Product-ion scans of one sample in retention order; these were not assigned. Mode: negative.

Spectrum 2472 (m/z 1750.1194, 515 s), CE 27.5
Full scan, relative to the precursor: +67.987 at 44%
- 129.930 | 513
- 132.463 | 425
- 145.966 | 499
- 146.178 | 460
- 158.851 | 554
- 167.706 | 542
- 260.012 | 830
- 261.022 | 731
- 281.136 | 639
- 327.231 | 794
- 471.072 | 867
- 1067.910 | 975
- 1081.306 | 923
- 1245.079 | 999

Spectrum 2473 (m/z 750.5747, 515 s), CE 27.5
- 78.959 | 67
- 91.971 | 112
- 91.978 | 218
- 168.044 | 130
- 227.202 | 645
- 238.842 | 31
- 255.233 | 999
- 303.235 | 32
- 417.183 | 32
- 492.950 | 31
- 689.553 | 77
- 690.558 | 409

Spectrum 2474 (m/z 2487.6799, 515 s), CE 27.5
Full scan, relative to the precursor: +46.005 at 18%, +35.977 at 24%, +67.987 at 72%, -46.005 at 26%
- 192.377 | 394
- 249.133 | 408
- 255.234 | 577
- 319.381 | 425
- 327.234 | 999
- 382.860 | 462
- 391.379 | 472
- 634.487 | 506
- 1952.406 | 693

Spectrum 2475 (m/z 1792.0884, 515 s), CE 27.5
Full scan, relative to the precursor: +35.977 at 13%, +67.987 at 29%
- 149.360 | 444
- 174.895 | 550
- 422.426 | 672
- 489.724 | 747
- 652.399 | 839
- 772.256 | 861
- 1185.830 | 918
- 1464.111 | 999
- 1571.760 | 959

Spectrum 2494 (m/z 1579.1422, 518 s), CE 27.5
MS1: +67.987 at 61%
- 109.213 | 49
- 120.983 | 44
- 140.339 | 55
- 149.666 | 63
- 161.605 | 48
- 167.510 | 62
- 168.044 | 118
- 233.496 | 75
- 280.532 | 102
- 285.744 | 72
- 309.233 | 85
- 437.139 | 86
- 460.533 | 104
- 683.578 | 100
- 687.546 | 999
- 694.755 | 101
- 1010.642 | 105
- 1183.608 | 129

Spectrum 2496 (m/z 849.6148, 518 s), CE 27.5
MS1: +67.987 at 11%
- 78.959 | 199
- 91.972 | 98
- 91.978 | 265
- 112.987 | 122
- 168.044 | 642
- 235.087 | 91
- 285.153 | 86
- 422.399 | 94
- 495.920 | 86
- 666.039 | 93
- 779.530 | 102
- 789.590 | 999

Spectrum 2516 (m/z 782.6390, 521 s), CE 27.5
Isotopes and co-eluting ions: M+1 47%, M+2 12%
- 78.959 | 126
- 168.044 | 472
- 722.617 | 999

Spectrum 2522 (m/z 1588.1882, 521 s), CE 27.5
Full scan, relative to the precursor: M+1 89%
- 112.987 | 55
- 168.044 | 119
- 327.234 | 69
- 413.930 | 58
- 507.840 | 57
- 722.616 | 999
- 762.958 | 54
- 1275.146 | 69
- 1489.746 | 67

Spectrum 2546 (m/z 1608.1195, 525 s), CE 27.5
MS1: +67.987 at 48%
- 255.233 | 399
- 259.244 | 59
- 303.233 | 999
- 480.311 | 118
- 766.539 | 395

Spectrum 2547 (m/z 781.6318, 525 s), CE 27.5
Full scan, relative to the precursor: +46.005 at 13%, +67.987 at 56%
- 78.960 | 113
- 91.972 | 198
- 91.978 | 357
- 100.922 | 64
- 133.152 | 64
- 168.044 | 392
- 319.088 | 70
- 519.016 | 74
- 534.131 | 79
- 721.608 | 999

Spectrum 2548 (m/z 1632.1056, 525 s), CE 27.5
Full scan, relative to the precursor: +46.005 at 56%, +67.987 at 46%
- 112.987 | 196
- 118.539 | 81
- 120.913 | 74
- 145.305 | 84
- 147.326 | 89
- 169.201 | 90
- 255.234 | 871
- 283.244 | 131
- 303.233 | 999
- 327.233 | 525
- 412.991 | 156
- 414.336 | 131
- 422.155 | 116
- 480.310 | 248
- 576.304 | 153
- 587.817 | 175
- 611.672 | 133
- 681.500 | 183
- 722.622 | 248
- 790.541 | 299
- 1499.379 | 169

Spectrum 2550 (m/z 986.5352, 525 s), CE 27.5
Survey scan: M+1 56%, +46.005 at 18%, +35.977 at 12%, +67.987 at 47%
- 70.878 | 434
- 74.024 | 349
- 79.987 | 333
- 91.973 | 884
- 91.978 | 819
- 112.987 | 999
- 141.987 | 341
- 158.079 | 388
- 404.105 | 420
- 475.251 | 420
- 782.660 | 463
- 938.968 | 379
- 970.725 | 466

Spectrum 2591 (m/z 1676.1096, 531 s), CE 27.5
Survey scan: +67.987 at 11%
- 118.981 | 122
- 183.259 | 149
- 255.233 | 397
- 265.148 | 203
- 303.234 | 999
- 329.525 | 189
- 331.310 | 212
- 349.943 | 204
- 352.092 | 194
- 456.414 | 245
- 540.281 | 216
- 676.398 | 222
- 766.538 | 271
- 921.199 | 297
- 1095.762 | 267
- 1137.346 | 288
- 1388.355 | 304
- 1520.510 | 333

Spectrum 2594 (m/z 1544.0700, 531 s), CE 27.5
- 140.013 | 181
- 148.000 | 129
- 152.241 | 152
- 166.399 | 135
- 196.037 | 158
- 255.234 | 922
- 256.237 | 242
- 283.243 | 457
- 284.246 | 245
- 327.234 | 999
- 328.235 | 274
- 379.604 | 201
- 382.097 | 164
- 660.303 | 199
- 849.598 | 194
- 877.689 | 166

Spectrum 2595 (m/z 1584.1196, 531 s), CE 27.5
- 111.999 | 83
- 131.919 | 78
- 154.909 | 99
- 170.843 | 91
- 216.150 | 124
- 246.945 | 122
- 253.217 | 258
- 255.235 | 394
- 279.234 | 264
- 281.249 | 999
- 303.234 | 790
- 303.264 | 131
- 368.667 | 124
- 426.973 | 154
- 480.312 | 133
- 694.176 | 185
- 742.542 | 490
- 757.006 | 154
- 766.537 | 284
- 1355.093 | 182
- 1377.788 | 172

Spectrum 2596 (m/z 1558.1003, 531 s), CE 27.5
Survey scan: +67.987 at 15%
- 149.670 | 137
- 154.594 | 132
- 192.628 | 168
- 197.666 | 163
- 209.564 | 150
- 235.172 | 186
- 253.218 | 656
- 255.234 | 693
- 259.244 | 236
- 295.882 | 203
- 303.233 | 999
- 318.836 | 186
- 414.186 | 218
- 716.522 | 382
- 766.543 | 320
- 1221.004 | 269

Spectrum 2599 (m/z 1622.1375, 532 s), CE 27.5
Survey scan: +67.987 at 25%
- 112.913 | 136
- 147.003 | 159
- 169.190 | 229
- 184.923 | 176
- 192.801 | 170
- 203.058 | 168
- 255.233 | 641
- 303.234 | 999
- 313.623 | 261
- 345.403 | 244
- 369.614 | 230
- 406.304 | 243
- 563.265 | 310
- 586.501 | 283
- 812.858 | 265

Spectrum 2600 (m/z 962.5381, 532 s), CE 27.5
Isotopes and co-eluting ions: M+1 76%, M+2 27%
- 68.890 | 154
- 91.975 | 659
- 101.921 | 171
- 112.987 | 999
- 120.910 | 154
- 158.954 | 159
- 546.677 | 182
- 633.212 | 190
- 930.370 | 213

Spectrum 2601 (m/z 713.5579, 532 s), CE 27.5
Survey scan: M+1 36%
- 78.960 | 339
- 82.986 | 262
- 91.972 | 480
- 91.978 | 593
- 113.965 | 286
- 168.044 | 999
- 348.147 | 280
- 514.370 | 327
- 563.929 | 309
- 648.687 | 339
- 713.555 | 576

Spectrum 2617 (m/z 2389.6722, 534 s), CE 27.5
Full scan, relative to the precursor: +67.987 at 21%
- 255.233 | 458
- 256.237 | 33
- 259.244 | 63
- 303.233 | 999
- 304.236 | 97
- 480.312 | 107
- 766.540 | 486
- 767.549 | 78

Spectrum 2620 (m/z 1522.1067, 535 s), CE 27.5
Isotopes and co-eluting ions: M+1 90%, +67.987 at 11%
- 152.997 | 68
- 241.218 | 437
- 287.287 | 77
- 288.293 | 999
- 451.245 | 30
- 469.259 | 39
- 740.546 | 512

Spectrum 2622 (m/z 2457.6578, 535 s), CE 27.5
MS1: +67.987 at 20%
- 169.162 | 263
- 194.100 | 252
- 219.043 | 288
- 233.266 | 278
- 255.234 | 523
- 257.768 | 319
- 262.390 | 286
- 303.233 | 999
- 323.899 | 313
- 355.420 | 393
- 462.307 | 336
- 673.495 | 450
- 766.537 | 514
- 1174.058 | 452
- 2107.280 | 522
- 2239.827 | 638

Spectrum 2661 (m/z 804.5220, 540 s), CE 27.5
- 168.044 | 50
- 224.070 | 33
- 255.233 | 347
- 256.237 | 312
- 257.240 | 116
- 279.233 | 999
- 280.237 | 962
- 281.240 | 388
- 481.315 | 44
- 744.547 | 95

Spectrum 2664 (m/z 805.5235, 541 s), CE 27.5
- 91.977 | 71
- 168.044 | 47
- 255.233 | 299
- 256.237 | 361
- 257.240 | 161
- 258.242 | 46
- 279.233 | 761
- 280.237 | 999
- 281.240 | 633
- 282.242 | 165
- 328.237 | 30
- 481.313 | 32
- 482.314 | 35
- 745.548 | 122

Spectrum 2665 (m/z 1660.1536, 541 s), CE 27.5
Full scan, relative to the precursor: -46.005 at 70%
- 120.830 | 111
- 131.457 | 153
- 132.581 | 128
- 198.607 | 176
- 229.354 | 181
- 281.249 | 367
- 303.234 | 999
- 304.238 | 191
- 348.837 | 202
- 357.917 | 208
- 460.484 | 205
- 792.560 | 331
- 922.884 | 282
- 1089.990 | 281
- 1112.982 | 258

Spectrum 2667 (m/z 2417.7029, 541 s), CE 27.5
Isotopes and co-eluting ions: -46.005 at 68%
- 167.880 | 222
- 279.234 | 495
- 296.012 | 246
- 303.235 | 999
- 398.932 | 267
- 449.437 | 286
- 491.041 | 316
- 1738.387 | 370

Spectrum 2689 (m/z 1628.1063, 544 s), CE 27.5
- 112.987 | 999
- 123.195 | 46
- 129.992 | 48
- 170.847 | 58
- 255.234 | 155
- 279.233 | 489
- 381.504 | 97
- 384.617 | 96
- 403.336 | 75
- 441.492 | 86
- 546.549 | 105
- 598.074 | 89
- 742.538 | 302
- 913.125 | 98
- 927.931 | 109
- 1053.291 | 125
- 1262.177 | 129

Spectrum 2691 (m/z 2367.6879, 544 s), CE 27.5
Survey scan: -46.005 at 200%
- 168.044 | 51
- 223.719 | 44
- 255.233 | 353
- 266.687 | 44
- 279.233 | 999
- 281.249 | 223
- 300.640 | 46
- 303.102 | 45
- 303.233 | 367
- 401.369 | 46
- 480.310 | 76
- 553.522 | 60
- 560.798 | 61
- 613.335 | 59
- 742.541 | 494
- 743.543 | 94
- 792.559 | 212
- 1922.990 | 75
- 2154.978 | 93

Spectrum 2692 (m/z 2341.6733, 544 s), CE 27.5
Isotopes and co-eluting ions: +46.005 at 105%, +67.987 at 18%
- 160.877 | 100
- 173.305 | 103
- 184.486 | 115
- 235.807 | 110
- 242.240 | 120
- 255.234 | 582
- 279.232 | 999
- 303.233 | 371
- 445.391 | 141
- 510.025 | 175
- 729.042 | 182
- 742.544 | 506
- 978.056 | 157
- 1476.724 | 207
- 1766.076 | 193

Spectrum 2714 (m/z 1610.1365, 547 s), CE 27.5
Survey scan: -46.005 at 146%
- 132.866 | 40
- 149.107 | 59
- 154.208 | 49
- 165.614 | 51
- 168.044 | 77
- 174.704 | 53
- 187.648 | 62
- 255.234 | 395
- 256.235 | 91
- 275.920 | 68
- 279.233 | 999
- 280.236 | 194
- 281.249 | 355
- 282.250 | 96
- 303.233 | 864
- 304.236 | 272
- 558.932 | 99
- 720.341 | 80
- 742.541 | 230
- 743.548 | 139
- 792.554 | 214
- 793.556 | 147
- 952.203 | 86
- 1107.062 | 94
- 1455.540 | 119

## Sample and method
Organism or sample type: Mus musculus
Mass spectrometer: Thermo Q Exactive Orbitrap
Treatment: dimethyl fumarate
Medium: control diet
Material: blood plasma
This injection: sample source: Plasma; diet: ctrl; chromatography: Reversed phase; Thermo Acclaim C30 (150 x 2.1mm,3um)
Data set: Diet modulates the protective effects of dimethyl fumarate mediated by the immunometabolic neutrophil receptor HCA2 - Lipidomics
